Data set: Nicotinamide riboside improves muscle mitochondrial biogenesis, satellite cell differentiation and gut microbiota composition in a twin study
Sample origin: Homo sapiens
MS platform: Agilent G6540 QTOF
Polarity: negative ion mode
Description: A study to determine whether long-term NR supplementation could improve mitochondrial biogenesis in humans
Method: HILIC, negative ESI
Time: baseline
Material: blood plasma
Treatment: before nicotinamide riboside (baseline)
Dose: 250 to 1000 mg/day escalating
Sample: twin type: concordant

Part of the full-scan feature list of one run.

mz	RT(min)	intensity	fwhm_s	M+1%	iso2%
531.003	0.47	2.1e3	10	-	-
350.993	0.47	2.1e3	20	-	-
436.997	0.47	2.0e3	8	-	-
481.001	0.47	2.0e3	8	-	-
344.986	0.47	1.8e3	4	-	-
340.998	0.47	1.7e3	13	-	-
484.998	0.47	1.7e3	12	-	-
434.998	0.47	1.6e3	13	-	-
450.993	0.47	1.6e3	17	-	-
482.999	0.47	1.6e3	28	-	-
291.006	0.47	1.6e3	8	-	-
404.991	0.47	1.5e3	8	-	-
587.004	0.47	1.5e3	19	-	-
565.002	0.47	1.5e3	6	-	-
430.996	0.47	1.5e3	20	-	-
449.002	0.47	1.5e3	3	-	-
597.003	0.47	1.4e3	14	-	-
675.004	0.47	1.4e3	31	-	-
314.993	0.47	1.4e3	5	-	-
556.998	0.47	1.4e3	18	-	-
572.997	0.47	1.3e3	20	-	-
559.002	0.47	1.3e3	9	-	-
615.001	0.47	1.3e3	30	-	-
474.997	0.47	1.3e3	29	-	-
583.000	0.47	1.3e3	17	-	-
666.999	0.47	1.3e3	22	-	-
569.005	0.47	1.3e3	18	-	-
478.996	0.47	1.3e3	37	-	-
677.001	0.47	1.2e3	20	-	-
526.998	0.47	1.2e3	24	-	-
622.997	0.47	1.2e3	19	-	-
381.000	0.47	1.2e3	3	-	-
594.997	0.47	1.2e3	10	-	-
751.005	0.47	1.2e3	29	-	-
727.004	0.47	1.2e3	18	-	-
293.177	0.48	2.9e3	5	-	-
358.996	0.48	2.7e3	10	-	-
400.998	0.48	2.2e3	10	-	-
386.994	0.48	1.9e3	12	-	-
432.997	0.48	1.8e3	13	-	-
537.002	0.48	1.7e3	10	-	-
334.991	0.48	1.6e3	8	-	-
470.995	0.48	1.6e3	19	-	-
420.993	0.48	1.5e3	7	-	-
619.000	0.48	1.5e3	10	-	-
647.005	0.48	1.4e3	9	-	-
540.996	0.48	1.3e3	26	-	-
592.998	0.48	1.3e3	13	-	-
791.008	0.48	1.2e3	15	-	-
641.003	0.48	1.2e3	11	-	-
306.997	0.49	1.6e3	11	-	-
268.987	0.49	1.6e3	2	-	-
554.999	0.49	1.5e3	15	-	-
488.994	0.49	1.5e3	10	-	-
697.001	0.49	1.5e3	30	-	-
613.002	0.49	1.4e3	40	-	-
599.003	0.49	1.4e3	24	-	-
713.004	0.49	1.3e3	34	-	-
477.001	0.49	1.3e3	10	-	-
637.003	0.49	1.3e3	20	-	-
789.005	0.49	1.2e3	5	-	-
695.005	0.49	1.2e3	23	-	-
824.999	0.49	1.2e3	12	-	-
486.998	0.50	1.4e3	17	-	-
368.996	0.50	1.3e3	5	-	-
588.994	0.50	1.3e3	7	-	-
651.001	0.51	1.2e3	21	-	-
188.987	0.52	6.6e3	2	-	-
187.007	0.53	2.3e4	2	-	-
258.998	0.53	1.2e3	8	-	-
807.008	0.54	1.4e3	26	-	-
574.999	0.54	1.2e3	15	-	-
172.992	0.55	5.6e3	2	-	-
367.159	0.57	1.4e4	2	21	-
314.991	0.57	1.4e3	27	-	-
741.005	0.57	1.2e3	34	-	-
178.881	0.58	4.5e3	5	-	-
180.878	0.59	2.3e3	4	-	-
552.991	0.59	1.4e3	4	-	-
424.989	0.59	1.3e3	7	-	-
397.206	0.60	2.9e3	2	-	-
838.595	0.64	2.4e3	2	-	-
404.997	0.65	1.3e3	10	-	-
348.994	0.65	1.3e3	31	-	-
434.993	0.65	1.2e3	7	-	-
850.559	0.66	2.1e4	2	56	-
854.589	0.66	6.5e3	2	47	29
308.998	0.66	2.4e3	6	-	-
259.001	0.66	1.8e3	6	-	-
344.987	0.66	1.7e3	19	-	-
334.994	0.66	1.4e3	10	-	-
581.004	0.66	1.4e3	14	-	-
480.995	0.66	1.3e3	14	-	-
398.994	0.66	1.3e3	17	-	-
392.990	0.66	1.2e3	38	-	-
549.000	0.66	1.2e3	18	-	-
826.560	0.67	2.4e4	2	47	-
828.574	0.67	1.4e4	3	36	-
824.543	0.67	5.0e3	2	42	-
332.998	0.67	1.7e3	8	-	-
338.996	0.67	1.6e3	34	-	-
420.997	0.67	1.5e3	42	-	-
350.998	0.67	1.5e3	6	-	-
389.000	0.67	1.4e3	9	-	-
426.992	0.67	1.4e3	10	-	-
659.003	0.67	1.3e3	20	-	-
476.994	0.67	1.2e3	32	-	-
370.998	0.67	1.2e3	13	-	-
518.995	0.67	1.2e3	14	-	-
830.590	0.68	7.7e3	2	49	-
468.993	0.68	1.6e3	12	-	-
268.988	0.68	1.5e3	42	-	-
450.997	0.68	1.4e3	17	-	-
373.000	0.68	1.4e3	16	-	-
368.994	0.68	1.3e3	7	-	-
600.999	0.68	1.3e3	7	-	-
537.003	0.68	1.2e3	20	-	-
802.561	0.69	4.2e4	2	48	29
800.544	0.69	3.4e3	2	51	-
776.546	0.69	2.3e3	4	-	-
774.530	0.69	2.1e3	2	-	-
533.004	0.69	1.7e3	6	-	-
226.995	0.69	1.6e3	7	-	-
307.000	0.69	1.6e3	9	-	-
436.993	0.69	1.5e3	17	-	-
468.998	0.69	1.4e3	10	-	-
679.002	0.69	1.3e3	20	-	-
596.997	0.69	1.3e3	17	-	-
294.986	0.70	2.0e3	17	-	-
572.998	0.70	1.5e3	15	-	-
396.994	0.70	1.4e3	16	-	-
565.000	0.70	1.3e3	14	-	-
394.993	0.70	1.3e3	11	-	-
570.999	0.70	1.2e3	33	-	-
516.991	0.70	1.2e3	16	-	-
473.350	0.71	1.6e3	2	-	-
472.997	0.71	1.3e3	17	-	-
762.508	0.72	2.9e3	3	-	-
493.000	0.72	1.3e3	21	-	-
647.000	0.72	1.2e3	40	-	-
582.992	0.73	1.2e3	4	-	-
534.993	0.74	1.3e3	9	-	-
218.989	0.75	1.6e3	12	-	-
408.990	0.75	1.5e3	4	-	-
390.997	0.75	1.3e3	3	-	-
336.990	0.75	1.3e3	10	-	-
870.547	0.75	1.2e3	9	-	-
103.040	0.77	4.9e3	2	-	-
456.990	0.78	1.2e3	10	-	-
117.056	0.79	4.5e3	4	-	-
555.002	0.80	1.2e3	20	-	-
346.999	0.88	1.2e3	4	-	-
129.056	0.92	1.8e4	4	9	-
603.003	0.94	1.2e3	9	-	-
747.563	0.95	2.4e3	7	-	-
831.622	0.95	1.6e3	2	-	-
272.997	0.97	1.3e3	10	-	-
764.553	0.98	5.0e3	4	42	-
762.538	0.98	2.8e3	4	63	-
61.989	0.98	2.1e3	2	-	-
736.523	0.99	1.6e3	4	63	-
468.995	1.01	1.2e3	37	-	-
382.997	1.01	1.2e3	23	-	-
356.997	1.02	1.9e3	9	-	-
212.993	1.02	1.6e3	5	-	-
745.549	1.02	1.5e3	7	-	-
428.996	1.02	1.5e3	20	-	-
550.999	1.02	1.4e3	13	-	-
438.996	1.02	1.3e3	43	-	-
314.990	1.02	1.3e3	46	-	-
178.051	1.03	3.4e4	2	-	-
103.040	1.03	1.7e4	3	-	-
144.992	1.03	3.4e3	4	-	-
276.993	1.03	3.0e3	4	-	-
719.532	1.03	2.1e3	4	48	-
423.004	1.03	2.1e3	5	-	-
130.993	1.03	1.7e3	4	-	-
322.994	1.03	1.6e3	6	-	-
344.987	1.03	1.6e3	15	-	-
500.996	1.03	1.5e3	8	-	-
118.993	1.03	1.5e3	6	-	-
568.998	1.03	1.4e3	9	-	-
473.001	1.03	1.4e3	7	-	-
465.000	1.03	1.4e3	10	-	-
484.996	1.03	1.4e3	4	-	-
306.998	1.03	1.4e3	25	-	-
230.988	1.03	1.4e3	6	-	-
529.003	1.03	1.4e3	5	-	-
354.993	1.03	1.4e3	6	-	-
446.994	1.03	1.3e3	22	-	-
384.996	1.03	1.3e3	12	-	-
532.997	1.03	1.3e3	22	-	-
531.002	1.03	1.3e3	6	-	-
482.997	1.03	1.2e3	14	-	-
610.999	1.03	1.2e3	12	-	-
302.994	1.03	1.2e3	9	-	-
602.996	1.03	1.2e3	9	-	-
342.991	1.03	1.2e3	9	-	-
731.004	1.03	1.2e3	21	-	-
332.998	1.03	1.2e3	15	-	-
494.995	1.03	1.2e3	10	-	-
389.000	1.03	1.2e3	9	-	-
112.986	1.04	5.5e4	4	2	-
68.996	1.04	1.2e4	4	-	-
162.983	1.04	3.6e3	4	-	-
194.989	1.04	2.3e3	6	-	-
390.995	1.04	2.3e3	6	-	-
334.996	1.04	2.0e3	8	-	-
259.000	1.04	1.7e3	5	-	-
408.994	1.04	1.7e3	51	-	-
226.993	1.04	1.7e3	7	-	-
304.993	1.04	1.6e3	5	-	-
418.994	1.04	1.6e3	8	-	-
422.996	1.04	1.6e3	18	-	-
324.993	1.04	1.5e3	12	-	-
412.995	1.04	1.5e3	6	-	-
416.998	1.04	1.5e3	13	-	-
572.997	1.04	1.5e3	13	31	59
380.997	1.04	1.5e3	9	-	-
436.994	1.04	1.4e3	10	-	-
291.001	1.04	1.4e3	5	-	-
298.995	1.04	1.4e3	7	-	-
386.993	1.04	1.4e3	15	-	-
448.999	1.04	1.4e3	13	-	-
404.995	1.04	1.4e3	18	-	-
209.005	1.04	1.4e3	3	-	-
496.997	1.04	1.3e3	15	-	-
432.996	1.04	1.3e3	29	-	-
596.998	1.04	1.3e3	5	42	-
426.991	1.04	1.3e3	45	-	-
396.993	1.04	1.3e3	15	-	-
434.996	1.04	1.3e3	4	-	-
499.002	1.04	1.3e3	4	-	-
348.999	1.04	1.3e3	6	-	-
725.008	1.04	1.3e3	6	-	-
677.003	1.04	1.3e3	14	-	-
372.998	1.04	1.2e3	23	-	-
402.995	1.04	1.2e3	17	-	-
554.998	1.04	1.2e3	20	-	-
516.998	1.04	1.2e3	17	-	-
274.994	1.04	1.2e3	9	-	-
540.996	1.04	1.2e3	40	-	-
370.994	1.04	1.2e3	22	-	-
567.000	1.04	1.2e3	34	-	-
546.997	1.04	1.2e3	17	-	-
681.000	1.04	1.2e3	17	-	-
506.993	1.04	1.2e3	10	-	-
691.007	1.04	1.2e3	10	-	-
617.000	1.04	1.2e3	49	-	-
318.993	1.04	1.2e3	4	-	-
376.989	1.05	2.0e3	10	-	-
254.992	1.05	1.6e3	4	-	-
368.991	1.05	1.3e3	31	-	-
284.996	1.05	1.2e3	12	-	-
454.999	1.06	1.3e3	23	-	-
336.994	1.06	1.2e3	7	-	-
115.040	1.10	5.1e3	2	-	-
376.991	1.10	1.4e3	29	-	-
568.361	1.15	2.7e3	4	39	-
566.346	1.17	2.6e3	4	-	-
564.330	1.20	3.9e3	4	28	-
530.301	1.21	1.4e3	3	-	-
540.330	1.22	1.4e4	4	24	7
608.318	1.22	2.5e3	4	37	-
264.994	1.22	1.4e3	8	-	-
612.330	1.24	2.8e3	3	30	-
588.330	1.26	4.8e3	4	25	-
590.344	1.26	2.2e3	4	-	-
636.347	1.26	1.9e3	4	45	-
558.332	1.26	1.5e3	4	-	-
568.361	1.27	1.4e4	4	31	9
473.001	1.27	1.4e3	20	-	-
1091.723	1.27	1.3e3	3	-	-
448.996	1.27	1.2e3	10	-	-
1089.704	1.28	1.4e3	4	66	-
566.345	1.29	1.5e4	4	34	-
634.332	1.29	2.0e3	4	30	-
554.347	1.30	1.3e3	4	-	-
1087.691	1.30	1.2e3	3	64	-
1085.675	1.31	1.3e3	2	-	-
356.996	1.31	1.3e3	18	-	-
564.330	1.32	1.5e4	4	34	-
632.316	1.32	1.6e3	3	-	-
1083.662	1.32	1.3e3	2	-	-
1059.661	1.34	2.9e3	4	64	42
390.999	1.34	1.4e3	29	-	-
564.997	1.34	1.3e3	57	-	-
294.986	1.34	1.2e3	50	-	-
540.330	1.35	4.9e4	4	26	5
1035.661	1.35	7.9e3	3	52	16
1530.993	1.35	2.0e3	3	72	39
480.307	1.35	1.6e3	4	-	-
418.996	1.35	1.3e3	24	-	-
504.998	1.35	1.2e3	29	-	-
480.310	1.36	1.7e3	5	-	-
608.318	1.38	3.0e3	7	30	-
511.000	1.38	1.2e3	19	-	-
530.302	1.39	1.4e3	7	-	-
596.356	1.39	1.3e3	3	-	-
186.104	1.39	1.2e3	31	-	-
245.000	1.39	1.2e3	5	-	-
538.314	1.40	2.1e3	4	38	-
584.357	1.42	3.2e3	4	29	-
384.998	1.42	1.3e3	17	-	-
526.317	1.42	1.2e3	3	-	-
368.994	1.43	1.3e3	9	-	-
318.989	1.44	1.3e3	8	-	-
358.996	1.45	1.6e3	40	-	-
440.996	1.45	1.3e3	15	-	-
89.024	1.45	1.2e3	6	-	-
556.324	1.46	1.6e3	4	49	-
436.994	1.46	1.3e3	22	-	-
512.298	1.47	3.2e3	2	-	-
300.993	1.47	1.4e3	27	-	-
576.248	1.50	1.9e3	3	-	-
574.250	1.51	1.6e3	4	-	-
340.997	1.53	1.3e3	13	-	-
356.994	1.54	1.3e3	11	-	-
322.994	1.56	1.4e3	19	-	-
194.103	1.57	1.2e3	2	-	-
357.055	1.58	5.2e3	3	-	-
243.062	1.58	3.3e3	2	-	-
333.094	1.58	2.4e3	2	-	-
289.068	1.58	1.6e3	3	-	-
452.997	1.62	1.2e3	27	-	-
468.995	1.63	1.3e3	24	-	-
374.992	1.66	1.3e3	45	-	-
218.989	1.78	1.3e3	8	-	-
524.278	1.81	4.4e3	4	28	-
314.989	1.82	1.2e3	7	-	-
228.038	1.84	1.2e3	20	-	-
500.278	1.85	2.8e3	4	34	-
185.032	1.86	1.3e3	11	-	-
490.995	1.86	1.3e3	68	-	-
480.308	1.88	1.5e3	5	-	-
450.994	1.90	1.3e3	16	-	-
478.293	1.92	2.1e3	4	-	-
264.992	1.92	1.7e3	80	-	-
440.998	1.94	1.2e3	35	-	-
573.006	1.96	1.2e3	6	-	-
356.998	1.98	1.7e3	7	-	-
455.000	1.98	1.3e3	10	-	-
476.279	1.99	3.2e3	4	-	-
244.987	2.00	1.3e3	5	-	-
452.278	2.02	1.7e3	4	-	-
350.991	2.07	1.4e3	28	-	-
314.990	2.10	1.2e3	7	-	-
182.032	2.11	1.8e3	4	-	-
438.992	2.11	1.2e3	7	-	-
458.988	2.19	1.2e3	4	-	-
453.000	2.24	1.2e3	15	-	-
392.991	2.28	1.3e3	9	-	-
376.990	2.37	1.4e3	58	-	-
244.988	2.38	1.2e3	20	-	-
597.001	2.48	1.3e3	22	-	-
408.993	2.49	1.3e3	46	-	-
432.996	2.49	1.2e3	30	-	-
209.067	2.51	6.8e3	4	-	-
199.038	2.51	2.6e3	4	-	-
244.987	2.51	1.3e3	10	-	-
336.995	2.51	1.3e3	10	-	-
440.996	2.52	1.3e3	40	-	-
294.986	2.53	1.7e3	24	-	-
374.991	2.53	1.4e3	46	-	-
228.038	2.54	1.2e3	17	-	-
356.997	2.58	1.2e3	23	-	-
376.987	2.64	1.3e3	7	-	-
350.991	2.67	1.3e3	12	-	-
434.993	2.79	1.3e3	7	-	-
294.986	2.93	1.2e3	16	-	-
426.984	2.99	1.3e3	5	-	-
350.993	2.99	1.3e3	29	-	-
358.996	3.00	1.6e3	26	-	-
376.989	3.05	1.3e3	10	-	-
268.987	3.10	1.2e3	18	-	-
391.001	3.12	1.3e3	6	-	-
186.104	3.14	1.3e3	18	-	-
632.728	3.17	2.1e3	6	-	-
464.805	3.17	1.9e3	6	-	-
1136.494	3.17	1.3e3	4	-	-
298.881	3.17	1.2e3	6	-	-
548.766	3.18	2.4e3	6	-	-
800.650	3.18	2.2e3	5	21	72
716.689	3.18	1.9e3	6	13	69
884.612	3.18	1.8e3	5	55	99
970.573	3.18	1.5e3	5	35	35
968.572	3.18	1.4e3	4	-	-
1138.496	3.18	1.2e3	6	39	52
1052.534	3.19	1.5e3	4	40	86
634.725	3.19	1.3e3	5	-	-
296.883	3.20	4.9e3	6	-	-
128.960	3.22	2.8e4	5	3	7
380.844	3.22	3.4e3	6	-	-
212.921	3.22	2.0e3	6	-	-
118.931	3.24	2.0e3	3	-	-
68.996	3.26	1.9e3	4	-	-
1006.073	3.27	1.7e3	3	-	-
1004.076	3.27	1.4e3	4	-	-
1002.084	3.27	1.4e3	4	-	-
108.902	3.28	5.4e3	13	-	-
